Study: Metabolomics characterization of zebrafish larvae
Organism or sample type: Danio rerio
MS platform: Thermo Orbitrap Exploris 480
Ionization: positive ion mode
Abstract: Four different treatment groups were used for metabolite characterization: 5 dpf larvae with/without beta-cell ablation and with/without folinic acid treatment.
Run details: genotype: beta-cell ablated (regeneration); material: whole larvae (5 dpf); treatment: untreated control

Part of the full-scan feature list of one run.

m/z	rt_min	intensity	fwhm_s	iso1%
215.070	1.08	1.2e5	2	-
322.186	1.09	1.2e5	10	14
175.090	1.12	1.7e5	71	11
146.064	1.13	2.6e5	43	-
708.513	1.13	1.0e5	27	47
103.087	1.13	9.3e4	5	-
98.071	1.14	4.9e5	3	-
99.055	1.14	1.1e5	4	-
83.060	1.14	8.6e4	55	-
159.113	1.18	1.3e5	50	-
268.104	1.20	4.7e5	43	9
760.585	1.20	4.0e5	11	46
774.601	1.20	3.5e5	12	45
252.109	1.20	2.7e5	42	-
778.569	1.20	2.6e5	18	47
822.594	1.20	2.4e5	39	48
501.359	1.20	2.3e5	10	52
852.604	1.20	1.9e5	29	-
479.345	1.20	1.8e5	12	54
866.620	1.20	1.8e5	39	47
174.128	1.20	1.7e5	157	-
523.372	1.20	1.7e5	9	65
734.538	1.20	1.6e5	45	52
764.552	1.20	1.6e5	29	44
786.601	1.20	1.5e5	8	46
676.500	1.20	1.5e5	10	44
618.458	1.20	1.4e5	8	34
720.525	1.20	1.4e5	45	32
706.509	1.20	1.4e5	10	42
662.484	1.20	1.4e5	10	38
690.515	1.20	1.3e5	11	37
486.354	1.20	1.2e5	11	53
800.617	1.20	1.2e5	25	56
508.367	1.20	1.2e5	12	71
794.563	1.20	1.2e5	43	48
896.631	1.20	1.1e5	45	60
346.055	1.20	1.1e5	43	-
788.667	1.20	1.1e5	9	-
545.385	1.20	1.1e5	11	77
306.049	1.20	1.1e5	26	-
